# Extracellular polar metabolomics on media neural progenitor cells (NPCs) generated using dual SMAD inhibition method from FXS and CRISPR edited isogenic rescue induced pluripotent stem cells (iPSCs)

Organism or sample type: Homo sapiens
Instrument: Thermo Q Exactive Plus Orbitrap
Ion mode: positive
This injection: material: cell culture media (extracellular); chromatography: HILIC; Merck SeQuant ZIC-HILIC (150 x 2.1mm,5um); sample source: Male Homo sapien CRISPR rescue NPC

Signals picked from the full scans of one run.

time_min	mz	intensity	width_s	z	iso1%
9.38	174.103	1.2e5	37	-	-
9.38	320.004	1.2e5	13	-	-
9.38	203.154	1.1e5	17	-	-
9.38	91.095	7.2e4	72	-	-
9.38	185.165	6.9e4	62	-	-
9.38	151.983	6.0e4	9	-	-
9.38	200.139	5.9e4	16	-	-
9.38	178.086	5.6e4	29	-	-
9.38	306.024	5.3e4	12	-	-
9.38	215.139	5.3e4	7	-	-
9.38	214.127	4.8e4	17	-	-
9.38	134.071	4.2e4	12	-	-
9.41	273.253	6.5e4	13	-	-
9.41	221.092	5.1e4	14	-	-
9.41	112.040	4.9e4	12	-	-
9.41	165.070	4.9e4	30	-	-
9.41	251.097	4.7e4	14	-	-
9.41	116.127	4.6e4	14	-	-
9.41	122.096	4.5e4	10	-	-
9.43	134.118	8.1e4	56	-	-
9.43	176.139	7.1e4	24	-	-
9.43	178.072	5.6e4	29	-	-
9.43	212.084	4.7e4	12	-	-
9.45	167.154	1.1e5	102	-	-
9.45	130.106	7.2e4	62	-	-
9.45	232.040	4.4e4	6	-	-
9.48	106.100	1.3e5	144	-	-
9.48	169.133	7.6e4	30	-	-
9.48	178.097	4.5e4	16	-	-
9.50	248.197	6.7e4	46	-	-
9.50	268.089	6.3e4	39	-	-
9.50	168.138	4.6e4	14	-	-
9.50	132.113	4.3e4	16	-	-
9.53	148.116	5.4e4	55	-	-
9.53	148.087	5.2e4	12	-	-
9.53	129.055	5.1e4	20	-	-
9.55	122.060	6.0e4	24	-	-
9.55	90.080	3.8e4	13	-	-
9.57	209.149	2.1e5	56	-	-
9.57	201.160	4.8e4	12	-	-
9.57	147.168	4.8e4	14	-	-
9.60	220.133	5.7e4	23	-	-
9.60	184.097	5.2e4	13	-	-
9.60	383.217	5.0e4	12	-	-
9.60	108.081	4.1e4	10	-	-
9.62	127.087	5.9e5	27	-	-
9.62	172.144	5.4e4	13	-	-
9.62	94.045	5.0e4	10	-	-
9.65	70.066	5.4e5	10	-	-
9.65	139.123	4.8e5	171	-	-
9.65	212.212	1.1e5	105	-	-
9.65	298.197	6.7e4	37	-	-
9.65	202.155	4.7e4	17	-	-
9.67	244.066	2.3e5	13	-	-
9.67	243.032	1.2e5	14	-	-
9.67	131.082	8.1e4	22	-	-
9.67	285.093	7.8e4	7	-	-
9.67	260.044	7.2e4	9	-	-
9.67	273.253	5.0e4	11	-	-
9.69	186.196	9.4e4	33	-	-
9.69	82.066	7.3e4	36	-	-
9.69	172.112	6.2e4	9	-	-
9.69	96.064	6.1e4	32	-	-
9.72	126.103	5.2e5	9	-	-
9.72	240.180	7.4e4	63	-	-
9.72	328.208	5.2e4	16	-	-
9.72	76.040	5.1e4	9	-	-
9.74	104.096	2.4e5	4	-	-
9.74	124.052	6.3e4	60	-	-
9.74	268.089	5.5e4	6	-	-
9.74	206.067	4.7e4	14	-	-
9.76	278.995	8.7e4	69	-	-
9.76	163.144	6.0e4	30	-	-
9.81	388.342	7.8e4	19	-	-
9.84	104.125	1.5e5	13	-	-
9.84	202.107	6.9e4	40	-	-
9.84	100.025	6.6e4	30	-	-
9.84	150.055	6.6e4	23	-	-
9.86	104.141	4.0e5	14	-	-
9.86	138.091	5.8e4	20	-	-
9.88	221.186	4.4e5	17	-	-
9.88	122.006	1.8e5	63	-	-
9.88	155.982	1.1e5	23	-	-
9.88	171.145	7.4e4	21	-	-
9.88	103.593	7.3e4	13	-	-
9.88	168.098	4.8e4	16	-	-
9.91	124.041	4.4e5	24	-	-
9.91	182.084	2.5e5	17	-	-
9.91	267.118	1.4e5	9	-	-
9.91	89.073	9.4e4	85	-	-
9.91	282.202	6.6e4	50	-	-
9.93	81.045	4.5e5	16	-	-
9.93	126.103	3.1e5	13	-	-
9.93	140.107	6.7e4	66	-	-
9.96	104.113	4.7e5	21	-	-
9.96	337.171	1.3e5	19	-	-
9.96	94.046	9.7e4	17	-	-
9.96	165.070	7.8e4	59	-	-
9.96	222.189	7.8e4	16	-	-
9.96	136.076	7.0e4	185	-	-
9.96	229.118	6.9e4	17	-	-
9.96	83.015	6.6e4	9	-	-
9.96	142.123	6.4e4	60	-	-
9.98	104.074	3.2e5	11	-	-
9.98	104.142	3.2e5	6	-	-
9.98	203.006	1.0e5	62	-	-
9.98	142.106	1.0e5	30	-	-
10.00	128.954	2.1e5	76	-	-
10.00	181.031	1.2e5	106	-	-
10.00	105.045	9.1e4	121	-	-
10.00	207.017	5.0e4	11	-	-
10.03	283.122	3.4e5	131	-	-
10.03	265.124	2.4e5	29	-	-
10.05	169.133	6.0e4	10	-	-
10.07	269.211	6.2e4	9	-	-
10.07	200.092	5.8e4	14	-	-
10.07	100.025	5.5e4	14	-	-
10.07	326.228	4.6e4	40	-	-
10.10	198.079	1.2e5	13	-	-
10.10	167.093	6.7e4	95	-	-
10.10	148.116	5.7e4	10	-	-
10.10	127.050	5.4e4	13	-	-
10.10	128.107	4.8e4	11	-	-
10.12	197.008	1.0e5	67	-	-
10.12	248.196	7.8e4	46	-	-
10.12	135.092	7.4e4	89	-	-
10.12	180.102	6.3e4	7	-	-
10.12	155.129	5.3e4	13	-	-
10.12	282.119	4.0e4	20	-	-
10.15	266.109	4.9e5	33	-	-
10.15	123.068	2.1e5	32	-	-
10.15	155.093	1.2e5	20	-	-
10.15	113.030	1.0e5	33	-	-
10.15	180.044	7.6e4	23	-	-
10.15	149.082	7.2e4	32	-	-
10.15	184.073	7.2e4	13	-	-
10.15	82.066	6.7e4	23	-	-
10.15	103.123	5.4e4	13	-	-
10.15	130.097	4.8e4	13	-	-
10.15	106.052	4.6e4	10	-	-
10.15	214.099	4.5e4	7	-	-
10.17	145.047	9.2e4	23	-	-
10.17	212.118	5.1e4	13	-	-
10.19	265.097	3.6e5	29	-	-
10.19	265.092	1.7e5	22	-	-
10.19	88.073	9.0e4	30	-	-
10.19	182.081	7.6e4	143	-	-
10.19	118.083	7.2e4	29	-	-
10.19	120.081	5.9e4	125	-	-
10.19	206.129	3.8e4	11	-	-
10.22	163.098	3.9e5	26	-	-
10.22	146.043	3.8e5	32	-	-
10.22	150.077	1.4e5	13	-	-
10.22	156.138	8.7e4	29	-	-
10.24	91.055	9.8e4	17	-	-
10.24	259.950	6.9e4	70	-	-
10.24	122.086	6.1e4	9	-	-
10.24	143.118	5.9e4	177	-	-
10.24	150.102	5.5e4	84	-	-
10.24	161.071	5.5e4	22	-	-
10.24	148.108	5.2e4	16	-	-
10.24	237.163	5.0e4	26	-	-
10.27	163.086	1.1e5	16	-	-
10.27	263.096	8.4e4	22	-	-
10.27	383.217	5.2e4	14	-	-
10.27	97.040	4.5e4	7	-	-
10.29	118.091	8.8e4	22	-	-
10.29	247.101	6.9e4	32	-	-
10.29	210.112	6.3e4	127	-	-
10.29	148.087	5.4e4	48	-	-
10.29	382.190	5.1e4	17	-	-
10.29	117.066	4.9e4	19	-	-
10.29	110.073	3.9e4	13	-	-
10.31	442.146	4.2e5	11	1	23
10.31	295.093	1.6e5	14	-	-
10.34	91.054	9.6e4	9	-	-
10.34	464.128	6.0e4	10	-	-
10.34	239.160	6.0e4	20	-	-
10.34	275.091	5.3e4	45	-	-
10.34	179.081	5.2e4	24	-	-
10.34	250.176	5.2e4	7	-	-
10.34	178.072	5.0e4	12	-	-
10.34	139.988	4.5e4	17	-	-
10.34	127.106	3.8e4	13	-	-
10.36	74.095	5.1e4	13	-	-
10.36	150.112	4.9e4	12	-	-
10.36	163.144	4.9e4	30	-	-
10.36	101.060	4.6e4	14	-	-
10.39	142.052	5.9e4	11	-	-
10.39	220.133	5.6e4	20	-	-
10.39	169.133	5.3e4	53	-	-
10.39	96.958	4.8e4	14	-	-
10.39	664.784	4.5e4	10	-	-
10.41	427.095	1.5e5	29	-	-
10.41	191.081	1.0e5	95	-	-
10.41	388.342	6.0e4	27	-	-
10.41	129.055	5.2e4	29	-	-
10.41	103.123	5.0e4	29	-	-
10.41	186.944	4.8e4	14	-	-
10.41	182.023	4.7e4	10	-	-
